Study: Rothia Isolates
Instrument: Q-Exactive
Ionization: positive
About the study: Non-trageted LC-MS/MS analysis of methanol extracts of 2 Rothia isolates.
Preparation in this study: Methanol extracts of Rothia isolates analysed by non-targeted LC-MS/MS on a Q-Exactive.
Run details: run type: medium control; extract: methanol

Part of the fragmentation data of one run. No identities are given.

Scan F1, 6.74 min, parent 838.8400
strong (>30%): 90.977 158.964 226.951 362.926
medium (5-30%): 430.914
weak (<5%): 227.957 294.942

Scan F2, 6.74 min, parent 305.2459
strong (>30%): 170.966 261.186 269.229 287.240
medium (5-30%): 81.071 87.045 90.978 109.102 119.087 133.102 145.103 201.165 202.168 261.147

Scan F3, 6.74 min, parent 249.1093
strong (>30%): 87.045 249.113
medium (5-30%): 90.978 164.793 182.896

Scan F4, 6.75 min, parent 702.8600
strong (>30%): 90.977 158.966 226.951
medium (5-30%): 362.926 430.914
weak (<5%): 227.958 294.944

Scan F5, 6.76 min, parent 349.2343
strong (>30%): 86.062 213.015
medium (5-30%): 81.071 89.061 109.103 154.140 168.047 173.070 266.194 303.199 303.234 305.179 305.213

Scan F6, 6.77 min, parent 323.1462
strong (>30%): 323.146
medium (5-30%): 251.125
weak (<5%): 87.045 90.977 95.086 158.966 169.159 172.099 186.114 189.016 189.052 252.132 255.057 287.240

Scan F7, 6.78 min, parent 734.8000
strong (>30%): 90.978 158.964 226.951
medium (5-30%): 226.931 294.943 362.925
weak (<5%): 430.918

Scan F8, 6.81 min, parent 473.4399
strong (>30%): 135.003 473.440
medium (5-30%): 203.069 270.982
weak (<5%): 90.978 133.027 139.164 404.723

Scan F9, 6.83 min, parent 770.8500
strong (>30%): 90.977 158.964 226.951
medium (5-30%): 226.931 362.926 430.913
weak (<5%): 227.958 294.943

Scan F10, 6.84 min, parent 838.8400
strong (>30%): 158.964 226.951
medium (5-30%): 90.977 294.943 362.926 430.913
weak (<5%): 227.957 498.906

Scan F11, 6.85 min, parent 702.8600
strong (>30%): 90.977 158.964 226.951
medium (5-30%): 362.926 430.912
weak (<5%): 226.920 227.959 294.944

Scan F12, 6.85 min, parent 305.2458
strong (>30%): 170.967 201.166 238.954 287.240
medium (5-30%): 76.084 81.071 87.045 93.071 107.087 121.102 125.922 173.118 185.899 261.185 269.230 275.833

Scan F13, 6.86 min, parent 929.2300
strong (>30%): 929.220
medium (5-30%): 90.977 91.058 226.954 246.241 284.961 299.067 355.077 357.073
weak (<5%): 90.125 324.831

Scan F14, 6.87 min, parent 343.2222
strong (>30%): 87.045 343.223
medium (5-30%): 90.977 113.061 148.984 281.252 299.200 301.144 302.148 303.158
weak (<5%): 89.061 105.035 107.968 163.077 297.189 315.865 325.314

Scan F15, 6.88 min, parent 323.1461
strong (>30%): 323.146
medium (5-30%): 90.978 251.125
weak (<5%): 87.045 101.061 123.117 158.966 172.098 184.982 186.115 189.015 189.052 252.133 254.101 255.061 305.251

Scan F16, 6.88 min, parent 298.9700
strong (>30%): 162.998
medium (5-30%): 90.977 135.003 184.889 230.989 231.097
weak (<5%): 87.045 113.061 164.002 259.131

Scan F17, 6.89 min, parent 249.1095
strong (>30%): 87.046 249.113
medium (5-30%): 81.071 83.116 90.978 145.989 151.110 182.896

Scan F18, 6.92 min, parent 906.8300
strong (>30%): 158.964 226.951
medium (5-30%): 90.977 362.926 430.914
weak (<5%): 227.958 294.942 498.904 728.458 857.008

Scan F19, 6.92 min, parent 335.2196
strong (>30%): 90.977 158.964 226.951 335.224
medium (5-30%): 89.061 101.061 151.098 186.115 198.998 268.117 269.077 289.218 291.196
weak (<5%): 87.045 172.099 182.006 266.986 289.186

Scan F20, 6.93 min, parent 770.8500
strong (>30%): 90.977 158.964 226.951
medium (5-30%): 227.958 362.926 430.913
weak (<5%): 226.920 294.943

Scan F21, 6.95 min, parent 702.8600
strong (>30%): 90.977 158.964 226.951
medium (5-30%): 362.926 430.922
weak (<5%): 226.920 227.955 294.938

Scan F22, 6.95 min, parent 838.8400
strong (>30%): 158.964 226.951
medium (5-30%): 90.978 362.926 430.913
weak (<5%): 227.957 294.943

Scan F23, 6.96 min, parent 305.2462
strong (>30%): 170.966 305.250
medium (5-30%): 87.045 90.978 95.087 133.103 196.211 201.166 238.954 245.065 261.184 269.230 287.240
weak (<5%): 261.153

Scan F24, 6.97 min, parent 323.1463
strong (>30%): 323.146
medium (5-30%): 90.977 251.129
weak (<5%): 87.045 101.061 158.966 172.086 172.099 184.982 186.115 189.016 189.051 217.109 251.101 252.132 254.102 255.059 305.253

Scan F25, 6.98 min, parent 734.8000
strong (>30%): 90.977 158.964 226.951
medium (5-30%): 362.927
weak (<5%): 227.958

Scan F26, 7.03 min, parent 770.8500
strong (>30%): 90.978 158.964 226.951
medium (5-30%): 226.931 362.926 430.914
weak (<5%): 227.958 294.943

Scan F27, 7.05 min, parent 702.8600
strong (>30%): 90.978 158.966 226.955
medium (5-30%): 294.945 362.926 430.915
weak (<5%): 226.920 227.958

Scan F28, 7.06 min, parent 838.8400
strong (>30%): 158.964 226.951
medium (5-30%): 90.978 226.931 227.958 294.944 362.926 430.913

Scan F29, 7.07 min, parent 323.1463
strong (>30%): 323.146
medium (5-30%): 90.977 251.125
weak (<5%): 83.087 87.045 172.099 184.981 186.114 186.889 189.016 189.052 252.133 254.103 255.061 282.133

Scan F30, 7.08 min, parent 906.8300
strong (>30%): 158.964 226.951
medium (5-30%): 90.978 362.926 430.913
weak (<5%): 91.059 91.929 227.958 294.942

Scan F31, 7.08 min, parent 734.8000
strong (>30%): 90.977 158.966 226.951
medium (5-30%): 226.930 362.925
weak (<5%): 294.942

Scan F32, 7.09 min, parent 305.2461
strong (>30%): 170.966 305.251
medium (5-30%): 90.978 131.087 163.150 201.166 219.177 238.954 269.229 287.240

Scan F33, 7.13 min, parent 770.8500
strong (>30%): 90.977 158.964 226.951
medium (5-30%): 294.944 362.926 430.915
weak (<5%): 226.920 227.958

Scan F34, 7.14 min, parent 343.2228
strong (>30%): 87.045 343.223
medium (5-30%): 90.977 107.968 113.061 148.983 299.200 302.147
weak (<5%): 81.071 89.026 89.060 95.087 123.118 127.012 163.077 177.114 178.995 206.991 275.126 281.251 299.168 303.159 308.675 325.316

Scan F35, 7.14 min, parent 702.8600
strong (>30%): 90.978 158.964 226.951
medium (5-30%): 294.939 362.926 430.922
weak (<5%): 226.920 227.958

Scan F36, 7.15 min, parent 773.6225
strong (>30%): 162.998 226.955 298.973 773.625
medium (5-30%): 90.978 95.087 109.103 148.021 158.966 195.100 205.018 230.988 489.361 517.278
weak (<5%): 88.877

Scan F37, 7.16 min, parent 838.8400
strong (>30%): 158.964 226.951
medium (5-30%): 90.978 226.931 362.925 430.913
weak (<5%): 227.957 294.944

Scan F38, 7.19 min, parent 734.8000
strong (>30%): 90.977 158.964 226.951
medium (5-30%): 362.925
weak (<5%): 227.959 294.942 696.978

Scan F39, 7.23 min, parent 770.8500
strong (>30%): 90.977 158.964 226.951
medium (5-30%): 362.926 430.913
weak (<5%): 227.958 294.944

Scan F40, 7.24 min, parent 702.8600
strong (>30%): 90.977 158.964 226.951
medium (5-30%): 294.939 362.926 430.913
weak (<5%): 226.920 227.958

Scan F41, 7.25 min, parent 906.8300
strong (>30%): 158.966 226.951 362.926
medium (5-30%): 90.978 430.913
weak (<5%): 294.942 363.934

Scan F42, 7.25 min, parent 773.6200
strong (>30%): 773.627
medium (5-30%): 90.978 95.087 109.103 158.966 162.998 195.103 226.951 230.986 298.972 434.952 517.399
weak (<5%): 81.071 109.096 213.184 364.426 406.819 489.361 579.547

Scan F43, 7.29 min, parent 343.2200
strong (>30%): 87.045 343.222
medium (5-30%): 90.978 107.968 113.061 148.984 281.250 299.199
weak (<5%): 95.081 163.077 245.230 301.146 302.147 303.160

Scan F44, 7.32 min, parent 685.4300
strong (>30%): 685.436
medium (5-30%): 91.058 359.035 360.035 361.032
weak (<5%): 90.978 104.045 158.966 167.057 176.141 222.055 226.955 239.098 282.353 296.122 315.197 341.206 345.205 355.074 401.998 430.095

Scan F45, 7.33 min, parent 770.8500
strong (>30%): 90.978 158.966 226.951
medium (5-30%): 362.926 430.912
weak (<5%): 227.958 294.944

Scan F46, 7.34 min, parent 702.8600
strong (>30%): 90.977 158.964 226.951
medium (5-30%): 294.938 362.926 430.913
weak (<5%): 226.921 227.958

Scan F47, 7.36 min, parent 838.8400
strong (>30%): 158.964 226.951
medium (5-30%): 90.977 362.926 430.913
weak (<5%): 227.957 294.944

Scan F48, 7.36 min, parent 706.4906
strong (>30%): 439.202 495.265 496.268 551.328 607.388
medium (5-30%): 163.000 226.954 230.988 298.972 327.083 383.141 384.150 440.215 552.343 608.393 663.451 664.457
weak (<5%): 90.978 158.966 164.005 529.865

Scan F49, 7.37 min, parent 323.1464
strong (>30%): 323.146
medium (5-30%): 90.978 251.130
weak (<5%): 87.046 95.087 109.102 120.988 158.965 172.099 184.982 186.115 189.016 189.053 252.131 254.103 255.062

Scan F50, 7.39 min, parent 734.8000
strong (>30%): 90.978 158.964 226.951
medium (5-30%): 362.925
weak (<5%): 294.942

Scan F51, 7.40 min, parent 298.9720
strong (>30%): 162.998
medium (5-30%): 90.977 135.003 184.889 230.989 231.100
weak (<5%): 113.061 164.004 259.133 265.219
